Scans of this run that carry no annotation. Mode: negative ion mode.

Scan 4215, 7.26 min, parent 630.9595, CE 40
532.1429:3.7
376.4081:3.2
344.9556:3.1
203.0872:89.2
202.0788:100.0
201.0712:35.3
149.9008:3.3
141.0172:3.1

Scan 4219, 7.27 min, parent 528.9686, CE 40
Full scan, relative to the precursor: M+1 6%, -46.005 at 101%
386.9417:4.1
300.9563:3.0
282.9513:3.4
203.0872:86.0
202.1029:4.5
202.0788:100.0
201.0714:39.4
200.9555:3.5
78.9591:3.5
59.0140:6.8

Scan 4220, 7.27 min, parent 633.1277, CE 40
606.8546:3.1
468.9467:3.5
386.9435:5.1
304.9421:5.3
298.2258:3.1
222.9359:4.5
203.0869:96.6
202.0788:100.0
201.0717:33.0
141.0173:7.4
59.0141:5.9

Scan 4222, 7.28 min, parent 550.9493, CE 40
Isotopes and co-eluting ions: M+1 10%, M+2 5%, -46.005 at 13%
386.9441:7.6
372.7878:3.2
304.9396:5.0
203.0866:85.0
202.1028:4.7
202.0788:100.0
201.0712:37.1
141.0171:12.2
116.9724:3.8
59.0140:11.3
54.0090:3.6

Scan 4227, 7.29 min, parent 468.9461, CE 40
304.9408:7.2
203.0872:82.2
202.0788:100.0
201.0714:39.2
141.0172:15.7
120.8580:3.1
59.0139:27.2

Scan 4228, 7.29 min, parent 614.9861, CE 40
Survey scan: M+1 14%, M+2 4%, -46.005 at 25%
361.0673:3.2
328.9818:4.7
270.9425:4.0
246.9820:8.8
204.9716:3.8
203.0868:100.0
202.0788:95.1
201.0717:49.5
141.0174:4.8
59.0141:3.6

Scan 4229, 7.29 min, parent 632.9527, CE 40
606.8685:3.0
386.9430:5.2
381.2745:3.8
348.8982:3.2
304.9392:5.1
250.0358:3.1
203.0869:80.7
202.0788:100.0
201.0715:37.7
195.8572:3.1
141.0177:6.2
116.9724:3.3
59.0140:7.8

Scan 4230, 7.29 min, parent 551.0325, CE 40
386.9424:9.7
386.8312:3.0
369.9318:3.2
304.9399:9.1
222.9356:4.0
203.0872:78.2
202.0788:100.0
201.0713:36.8
141.0172:11.7
74.0603:3.1
59.0139:14.1

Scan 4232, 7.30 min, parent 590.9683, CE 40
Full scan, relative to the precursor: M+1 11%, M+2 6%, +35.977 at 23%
455.3563:3.1
328.9858:5.7
246.9808:7.1
203.0867:92.9
202.0788:100.0
201.0713:32.8
141.0174:8.1
69.0324:3.0
59.0140:10.0

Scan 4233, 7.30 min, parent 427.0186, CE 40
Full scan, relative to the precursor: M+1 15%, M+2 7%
294.2142:3.3
246.9817:10.4
203.0875:82.6
202.0788:100.0
201.0717:32.1
141.0174:26.0
59.0140:27.2

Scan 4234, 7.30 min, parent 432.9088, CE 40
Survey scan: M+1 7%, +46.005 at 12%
203.0867:90.0
202.1029:5.2
202.0788:100.0
201.0713:34.3
78.9592:9.2

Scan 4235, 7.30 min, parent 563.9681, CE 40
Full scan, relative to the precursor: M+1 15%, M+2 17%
503.9435:5.9
278.8724:6.3
203.0874:81.3
202.0788:100.0
201.0714:32.2
61.9802:3.1

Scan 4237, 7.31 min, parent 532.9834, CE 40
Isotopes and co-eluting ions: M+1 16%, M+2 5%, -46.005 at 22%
328.9836:6.3
326.3062:4.2
246.9816:4.3
204.9702:5.0
203.0866:99.6
202.0788:100.0
201.0712:43.8
188.9406:4.7
141.0176:3.8
66.0120:3.4
59.0140:9.8

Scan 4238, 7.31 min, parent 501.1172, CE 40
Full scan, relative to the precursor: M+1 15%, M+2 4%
394.3554:3.1
367.0453:3.2
255.1102:5.4
203.0869:81.1
202.0788:100.0
202.0558:6.0
201.0714:32.5
173.1039:4.4
141.0170:4.2
131.0826:5.9
59.0139:4.9

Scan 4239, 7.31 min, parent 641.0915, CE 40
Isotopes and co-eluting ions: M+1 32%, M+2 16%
570.7512:3.0
311.3597:3.4
203.0871:82.4
202.0788:100.0
201.0719:37.9

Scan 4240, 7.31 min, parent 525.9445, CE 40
525.9424:4.7
203.0868:85.2
202.0788:100.0
201.0715:39.4
78.9591:6.9
61.9886:3.5

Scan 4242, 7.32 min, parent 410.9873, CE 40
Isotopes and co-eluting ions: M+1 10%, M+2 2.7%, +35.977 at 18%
328.9856:10.3
246.9814:42.4
203.0871:100.0
202.0788:93.1
201.0710:31.8
158.9250:3.7
141.0170:30.9
102.8556:3.3
78.9593:10.1
59.0139:43.7

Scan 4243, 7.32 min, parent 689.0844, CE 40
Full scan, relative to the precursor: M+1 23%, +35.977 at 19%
481.0951:3.8
453.6696:3.1
328.9855:4.8
237.7751:3.1
203.0871:96.0
202.0788:100.0
201.0713:40.5
59.0140:4.1

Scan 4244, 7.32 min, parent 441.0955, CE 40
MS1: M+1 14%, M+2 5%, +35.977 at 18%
287.1006:3.8
277.0898:4.5
240.0234:3.2
203.0871:97.5
202.0788:100.0
201.0715:41.4
195.0869:7.8

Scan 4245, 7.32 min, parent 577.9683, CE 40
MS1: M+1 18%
203.0869:88.7
202.0788:100.0
201.0713:40.8
61.9886:7.0

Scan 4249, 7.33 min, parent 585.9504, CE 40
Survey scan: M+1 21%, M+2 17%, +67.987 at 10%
525.9283:5.3
454.5165:3.0
300.8535:3.8
203.0871:80.3
202.9768:4.0
202.0788:100.0
201.0716:31.5
201.0286:3.8
82.1071:3.1

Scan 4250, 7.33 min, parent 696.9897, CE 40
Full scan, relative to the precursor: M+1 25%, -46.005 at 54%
352.9447:3.3
246.9830:4.0
203.0869:89.7
202.0788:100.0
201.0716:35.2
141.0171:4.8
59.0140:4.3

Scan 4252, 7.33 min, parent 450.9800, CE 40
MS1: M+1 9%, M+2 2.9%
286.9740:7.8
246.9820:4.9
204.9700:6.8
203.0868:85.9
202.1029:5.2
202.0788:100.0
201.0712:37.5
59.0140:8.9

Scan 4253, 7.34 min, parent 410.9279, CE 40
328.9857:9.7
246.9816:48.3
203.0872:81.5
202.0788:100.0
201.0717:30.4
182.9886:3.6
141.0172:31.3
78.9593:7.4
59.0140:49.3

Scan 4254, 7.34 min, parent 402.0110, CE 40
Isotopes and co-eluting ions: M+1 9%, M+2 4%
402.0056:6.6
203.0869:89.6
202.1032:5.6
202.0788:100.0
201.0718:31.9
158.9261:4.8
78.9589:15.4

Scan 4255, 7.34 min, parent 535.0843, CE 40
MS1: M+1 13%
285.8742:3.1
258.1086:3.7
203.0867:93.6
202.0788:100.0
202.0582:3.0
201.0721:33.7
168.9296:3.3
78.9591:6.9

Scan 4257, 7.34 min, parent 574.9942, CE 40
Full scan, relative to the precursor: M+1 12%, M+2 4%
328.9846:14.4
266.0617:3.2
246.9818:18.6
203.0870:85.1
202.0788:100.0
201.0713:33.4
141.0174:12.5
68.0414:3.1
59.0139:16.6

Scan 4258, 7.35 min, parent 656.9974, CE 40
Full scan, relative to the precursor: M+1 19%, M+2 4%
606.8979:3.4
410.9929:5.5
387.7409:3.1
328.9846:9.3
246.9825:8.1
203.0871:86.0
202.0788:100.0
201.0714:39.8
141.0174:8.6
59.0141:7.9

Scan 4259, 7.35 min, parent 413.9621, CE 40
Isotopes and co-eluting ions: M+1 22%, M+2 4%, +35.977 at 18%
249.9562:3.9
203.0871:100.0
202.0788:93.8
201.0712:47.1
188.8692:3.2
143.9905:4.1
72.0849:3.2
61.9885:12.1

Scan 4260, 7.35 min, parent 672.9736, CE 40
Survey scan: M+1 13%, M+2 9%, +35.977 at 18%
410.9861:3.8
328.9871:6.1
290.0214:3.3
246.9816:4.9
236.2759:3.1
203.0868:91.3
202.0788:100.0
201.0714:42.1
141.0175:3.8
59.0141:6.7

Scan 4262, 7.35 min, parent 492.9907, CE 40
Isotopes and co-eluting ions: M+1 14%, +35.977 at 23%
328.9843:12.6
246.9819:20.3
203.0868:90.0
202.0788:100.0
201.0718:31.3
141.0172:13.8
59.0138:16.3

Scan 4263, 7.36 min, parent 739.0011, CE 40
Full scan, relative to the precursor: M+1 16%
675.0836:3.1
410.9923:3.7
246.9822:7.1
203.0871:95.8
202.0788:100.0
201.0715:39.5
133.9896:3.1
59.0140:6.0
54.0742:3.0

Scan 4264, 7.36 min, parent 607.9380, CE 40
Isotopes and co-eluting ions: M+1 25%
547.9218:4.2
340.8463:4.6
322.8484:6.2
203.0868:97.2
202.0788:100.0
201.0716:38.1
78.9590:6.4
61.9884:3.8

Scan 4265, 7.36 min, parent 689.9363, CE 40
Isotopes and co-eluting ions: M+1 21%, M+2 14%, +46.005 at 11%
569.9001:3.4
203.0872:92.0
202.0788:100.0
201.0708:33.9

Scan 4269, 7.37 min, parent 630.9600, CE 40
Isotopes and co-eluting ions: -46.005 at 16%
203.0872:85.5
202.9794:3.1
202.0788:100.0
201.0721:35.9
72.0009:3.2
59.0142:4.3

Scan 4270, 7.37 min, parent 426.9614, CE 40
246.9822:13.6
239.8983:3.8
203.1646:3.1
203.0867:97.4
202.0788:100.0
201.0716:44.2
141.0169:21.8
73.9201:3.2
59.0139:21.9
54.0419:3.1

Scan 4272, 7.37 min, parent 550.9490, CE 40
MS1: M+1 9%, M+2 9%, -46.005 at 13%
420.6703:3.2
386.9446:7.9
304.9402:6.8
203.0869:96.7
202.0788:100.0
201.0718:34.0
141.0170:9.7
69.9410:3.0
59.0141:10.7

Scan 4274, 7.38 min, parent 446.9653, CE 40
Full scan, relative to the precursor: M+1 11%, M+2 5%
282.9580:12.4
203.0872:87.5
202.0788:100.0
201.0719:39.3
201.0261:12.0
200.9551:15.0
93.0706:3.0
78.9594:9.8
59.0142:12.0

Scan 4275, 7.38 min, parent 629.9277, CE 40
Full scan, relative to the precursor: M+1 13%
416.7004:3.1
360.1228:3.0
299.1464:3.3
203.0871:94.3
202.0788:100.0
201.0714:38.5
78.9596:4.6

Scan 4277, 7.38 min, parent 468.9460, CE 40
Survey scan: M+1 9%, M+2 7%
386.9410:3.5
304.9407:5.2
203.0871:84.1
202.1028:5.0
202.0788:100.0
201.0713:33.2
141.0170:14.4
59.0139:18.7

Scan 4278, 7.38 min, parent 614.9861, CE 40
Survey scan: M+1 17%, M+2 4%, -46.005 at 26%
328.9860:4.8
246.9817:5.2
203.0869:88.6
202.0788:100.0
201.0712:30.7
188.9399:3.4
141.0159:3.1
59.0142:4.3

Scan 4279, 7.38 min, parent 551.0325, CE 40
386.9422:5.6
304.9408:5.8
203.0872:79.2
202.0788:100.0
201.0715:28.7
141.0172:7.4
59.0140:11.2

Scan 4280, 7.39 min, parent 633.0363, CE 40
386.9438:5.4
304.9402:3.7
203.0872:80.7
202.0788:100.0
201.0719:32.0
141.0177:6.3
59.0141:5.9

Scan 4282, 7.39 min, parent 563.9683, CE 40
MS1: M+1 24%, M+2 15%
503.9437:17.7
491.9281:3.2
400.7711:3.0
392.9061:3.4
291.9395:3.8
278.8719:17.5
203.0868:91.9
202.0788:100.0
201.0710:34.2
78.9594:3.6

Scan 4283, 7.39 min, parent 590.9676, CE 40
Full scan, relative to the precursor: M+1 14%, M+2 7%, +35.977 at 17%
328.9848:6.4
246.9825:5.3
203.0869:80.7
202.0788:100.0
201.0716:34.4
141.0174:5.4
59.0140:8.6

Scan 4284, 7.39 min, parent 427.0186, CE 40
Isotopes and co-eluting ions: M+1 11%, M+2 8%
327.1151:3.2
246.9820:7.4
223.0201:3.6
203.0871:77.6
202.0788:100.0
201.0719:39.8
141.0171:18.6
59.0139:20.6

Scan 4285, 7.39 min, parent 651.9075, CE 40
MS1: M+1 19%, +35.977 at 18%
203.0869:95.6
202.0788:100.0
201.0715:35.7
190.9662:3.4
78.9591:3.6
61.9886:5.6

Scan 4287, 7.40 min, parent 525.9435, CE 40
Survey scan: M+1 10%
525.9404:5.1
414.8967:3.1
405.9825:6.3
312.9491:4.4
203.0871:85.4
202.0788:100.0
201.0714:33.6
198.9065:3.2
78.9592:26.3

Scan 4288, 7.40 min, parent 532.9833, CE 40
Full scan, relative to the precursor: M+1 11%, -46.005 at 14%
328.9851:5.6
246.9843:3.9
204.9706:3.7
203.0872:90.1
202.0788:100.0
202.0537:3.8
201.0715:33.8
59.0141:7.8

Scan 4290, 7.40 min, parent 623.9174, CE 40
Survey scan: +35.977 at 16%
606.9111:3.1
203.0870:72.1
202.0788:100.0
201.0715:27.9
78.9591:3.6

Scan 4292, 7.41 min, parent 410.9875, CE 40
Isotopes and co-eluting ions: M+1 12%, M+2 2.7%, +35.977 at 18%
328.9852:11.4
246.9810:47.7
203.0868:95.7
202.0788:100.0
201.0716:38.4
141.0168:30.7
78.9590:8.8
59.0138:42.7
50.0320:3.1

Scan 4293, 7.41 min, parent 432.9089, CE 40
312.9517:4.3
203.0867:89.0
202.0788:100.0
201.0715:40.1
119.1285:3.1
78.9591:9.8

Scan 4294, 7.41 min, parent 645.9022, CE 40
400.8244:3.2
203.0869:100.0
202.0788:97.2
201.0709:38.8
78.9592:5.7

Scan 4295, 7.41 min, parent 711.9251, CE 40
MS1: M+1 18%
606.8908:3.2
203.0871:88.4
202.9784:3.1
202.0788:100.0
201.0717:39.2
78.9588:3.3

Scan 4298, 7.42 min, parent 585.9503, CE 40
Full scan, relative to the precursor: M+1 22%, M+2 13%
558.7964:3.6
525.9283:9.1
482.9236:3.9
300.8528:13.2
203.0868:92.4
202.0788:100.0
201.0710:37.1
198.9063:7.4
78.9589:4.5

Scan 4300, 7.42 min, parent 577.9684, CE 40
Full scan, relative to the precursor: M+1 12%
506.2795:3.3
203.0872:85.6
202.1030:4.1
202.0788:100.0
201.0715:31.9
61.9887:5.7

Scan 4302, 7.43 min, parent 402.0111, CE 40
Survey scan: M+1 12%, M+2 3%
402.0104:12.0
384.0025:5.5
203.0865:87.9
202.1028:4.4
202.0788:100.0
201.0714:31.0
158.9255:15.0
78.9590:41.6

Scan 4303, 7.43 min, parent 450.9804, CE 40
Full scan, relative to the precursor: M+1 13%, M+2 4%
286.9719:4.3
204.9714:5.1
203.0870:84.3
202.0788:100.0
201.0714:38.3
145.0996:3.8
59.0141:8.4

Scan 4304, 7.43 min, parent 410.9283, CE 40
328.9862:8.0
312.9491:5.3
260.8551:3.0
246.9810:32.9
203.0870:81.1
202.0788:100.0
201.0714:26.7
141.0171:24.6
78.9592:9.9
59.0139:39.5

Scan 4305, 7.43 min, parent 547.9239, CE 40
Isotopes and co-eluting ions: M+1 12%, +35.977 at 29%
322.8488:3.4
203.0872:88.3
202.0788:100.0
201.0713:30.5
78.9594:9.6

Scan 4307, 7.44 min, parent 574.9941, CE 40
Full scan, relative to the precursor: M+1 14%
328.9850:9.9
246.9813:9.4
203.0869:81.9
202.0788:100.0
201.0717:36.5
141.0174:8.1
59.0141:9.2

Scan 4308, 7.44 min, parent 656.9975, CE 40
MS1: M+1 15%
328.9872:4.0
246.9824:7.7
208.9437:3.1
203.0868:88.7
202.0788:100.0
201.0720:36.0
141.0170:6.1

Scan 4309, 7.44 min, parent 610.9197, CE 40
525.9282:3.8
420.8540:3.4
306.0766:5.7
203.0870:91.8
202.0788:100.0
201.0716:42.5
145.0990:4.5
78.9592:6.8

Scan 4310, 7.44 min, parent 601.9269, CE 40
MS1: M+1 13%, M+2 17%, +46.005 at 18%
385.0154:3.4
203.0873:90.6
202.0788:100.0
201.0714:43.9

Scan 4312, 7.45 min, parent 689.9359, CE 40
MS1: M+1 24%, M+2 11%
569.8962:3.2
237.2911:3.1
203.0871:84.6
203.0289:3.1
202.0788:100.0
201.0717:45.2
78.9593:9.8

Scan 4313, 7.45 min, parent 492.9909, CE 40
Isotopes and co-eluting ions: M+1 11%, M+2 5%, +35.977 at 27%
442.3763:3.3
328.9845:9.1
246.9807:14.6
203.0871:100.0
202.0788:100.0
201.0717:36.5
141.0174:11.3
120.0560:3.3
78.9590:3.2
59.0140:10.0

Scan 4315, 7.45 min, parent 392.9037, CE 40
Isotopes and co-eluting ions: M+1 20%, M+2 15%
392.9062:3.5
292.7335:3.0
278.8720:15.5
260.8631:3.3
203.0870:81.3
202.9786:3.5
202.1030:4.5
202.0788:100.0
201.0716:32.4

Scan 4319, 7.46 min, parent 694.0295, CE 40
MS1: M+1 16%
547.9159:3.9
322.8481:3.7
203.0872:80.7
202.0788:100.0
201.0712:34.7
78.9592:12.3
50.9930:3.0

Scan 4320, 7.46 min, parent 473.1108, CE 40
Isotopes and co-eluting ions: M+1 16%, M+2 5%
227.1020:8.4
203.0872:83.6
202.0788:100.0
201.0713:39.6
145.0986:16.0
141.0177:5.4

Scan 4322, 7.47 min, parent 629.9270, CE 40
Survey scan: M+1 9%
404.8475:3.8
344.8313:4.9
261.0326:3.1
203.0871:91.7
202.0788:100.0
201.0722:34.6
78.9592:11.9

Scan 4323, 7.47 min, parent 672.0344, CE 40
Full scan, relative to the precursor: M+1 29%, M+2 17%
525.9256:6.8
300.8544:8.2
203.0867:91.5
202.0788:100.0
201.0717:34.9
198.9038:3.5
159.9161:3.6
115.9458:3.7
78.8750:3.3
75.0889:3.1

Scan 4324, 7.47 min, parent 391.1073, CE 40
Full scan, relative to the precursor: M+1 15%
227.1030:6.9
203.0869:85.7
202.0788:100.0
201.9865:3.5
201.0713:35.1
145.0981:21.8
67.0708:3.0
59.0141:3.8

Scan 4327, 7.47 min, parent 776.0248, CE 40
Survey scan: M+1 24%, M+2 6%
716.0041:3.0
642.7039:3.7
582.2139:3.1
569.9026:4.1
410.6525:3.1
203.0866:84.7
202.0788:100.0
202.0421:3.4
201.0715:35.2
145.0988:3.9
78.9588:5.0

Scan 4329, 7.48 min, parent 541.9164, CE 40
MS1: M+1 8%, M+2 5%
203.0870:83.3
202.0788:100.0
202.0536:3.9
201.0713:23.4
78.9593:11.0

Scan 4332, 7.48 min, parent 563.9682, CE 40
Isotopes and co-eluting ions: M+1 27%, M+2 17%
521.9592:10.2
503.9455:33.3
485.9398:6.8
392.9017:6.2
374.8907:4.3
296.8817:3.3
291.9375:9.4
278.8720:62.4
203.0867:90.5
203.0520:3.8
202.0788:100.0
201.0715:33.0
127.0891:3.5
78.9593:5.8

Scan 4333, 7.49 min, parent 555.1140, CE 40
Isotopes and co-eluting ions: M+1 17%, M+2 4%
507.8803:3.4
305.1229:3.2
227.1026:7.1
203.0871:90.5
202.0788:100.0
201.0710:28.8
145.0985:17.7
141.0165:4.3
55.9529:3.1

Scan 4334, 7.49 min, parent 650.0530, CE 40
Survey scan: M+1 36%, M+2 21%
503.9497:6.3
291.9404:3.1
278.8736:14.1
203.0873:100.0
202.0788:98.8
201.0714:41.7
177.9722:3.0

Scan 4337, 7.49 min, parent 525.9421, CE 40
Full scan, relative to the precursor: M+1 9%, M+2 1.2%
525.9394:21.4
414.8987:7.2
405.9814:17.2
322.0462:7.9
312.9492:6.5
300.8586:7.0
294.9383:4.8
211.0017:8.1
203.0869:88.1
202.0788:100.0
201.0712:35.1
180.9075:6.2
96.9697:8.1
78.9591:75.0

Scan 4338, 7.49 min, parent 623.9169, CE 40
525.9364:6.1
203.0871:84.7
202.0788:100.0
201.0712:31.2
78.9593:12.1

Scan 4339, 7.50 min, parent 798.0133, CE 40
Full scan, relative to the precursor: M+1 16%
344.8257:3.4
203.0867:81.5
202.0788:100.0
201.0711:34.2
78.9592:5.5
61.9882:3.2

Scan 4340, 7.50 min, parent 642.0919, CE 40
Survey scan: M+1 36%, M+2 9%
610.7498:3.1
234.2298:3.5
203.0869:91.0
202.0788:100.0
201.0709:40.8

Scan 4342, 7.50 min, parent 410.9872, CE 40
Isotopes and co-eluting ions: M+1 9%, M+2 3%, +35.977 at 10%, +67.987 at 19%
328.9868:4.4
246.9813:21.7
203.0869:83.0
202.0788:100.0
201.0715:37.1
141.0168:13.1
109.8708:3.2
78.9594:7.7
59.0139:18.5

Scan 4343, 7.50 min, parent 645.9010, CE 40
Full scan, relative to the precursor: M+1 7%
538.5515:3.4
289.0042:3.1
203.0871:88.6
202.0788:100.0
201.0713:34.5
78.9592:12.6
78.1052:3.2

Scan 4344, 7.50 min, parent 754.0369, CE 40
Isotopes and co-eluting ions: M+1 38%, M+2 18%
743.6776:3.1
465.6773:3.1
203.0871:92.7
202.0788:100.0
201.0712:32.9
78.9591:5.7

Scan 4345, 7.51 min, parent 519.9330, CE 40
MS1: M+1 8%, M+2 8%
497.2248:3.1
203.0868:85.4
202.0788:100.0
201.0714:31.0
158.9258:9.6
148.9055:3.1
78.9592:4.6

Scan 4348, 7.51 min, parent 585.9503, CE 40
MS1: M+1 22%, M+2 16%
525.9282:14.5
482.9199:3.4
437.2385:3.4
318.8646:3.7
300.8542:17.4
203.0873:70.4
202.0788:100.0
201.0713:31.6
198.9058:9.7
189.8733:3.2
78.9595:3.3

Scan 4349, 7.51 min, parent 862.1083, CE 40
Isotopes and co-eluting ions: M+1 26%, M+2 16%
716.0051:3.5
480.0216:3.3
336.8923:3.1
323.0856:3.3
222.1093:3.0
203.0869:90.4
202.0788:100.0
201.0715:41.6
78.9590:7.5
61.9886:4.1

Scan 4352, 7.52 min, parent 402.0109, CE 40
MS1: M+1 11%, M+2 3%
402.0117:30.2
384.0027:9.6
306.8519:3.2
304.0365:5.3
203.0866:76.9
202.0788:100.0
201.0718:33.9
158.9258:31.7
110.0364:8.3
87.8826:3.0
78.9591:86.0

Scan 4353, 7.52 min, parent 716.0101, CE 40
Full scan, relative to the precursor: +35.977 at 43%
569.9057:6.3
440.9472:3.9
387.2421:3.3
344.8311:4.8
203.0867:100.0
202.0788:98.4
201.0714:30.0
78.9592:11.2
59.0815:3.3

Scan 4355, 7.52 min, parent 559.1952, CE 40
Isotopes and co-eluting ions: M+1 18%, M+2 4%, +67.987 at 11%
289.9690:3.4
227.1015:6.5
203.0869:80.2
202.0788:100.0
201.0719:32.9
145.0986:16.2

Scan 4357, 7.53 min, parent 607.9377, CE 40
547.9168:10.5
408.3945:3.7
358.8558:6.8
340.8467:10.7
322.8482:13.0
242.7813:3.7
203.0867:96.2
202.0788:100.0
201.0712:31.5
198.9066:3.4
190.9309:3.2
78.9591:22.9

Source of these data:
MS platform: Thermo Orbitrap Exploris 120
This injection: run type: pooled QC; chromatography: HILIC; Atlantis Premier BEH Z-HILIC Column (2.1 × 100 mm, 1.7 μm); material: Tumor cells
Data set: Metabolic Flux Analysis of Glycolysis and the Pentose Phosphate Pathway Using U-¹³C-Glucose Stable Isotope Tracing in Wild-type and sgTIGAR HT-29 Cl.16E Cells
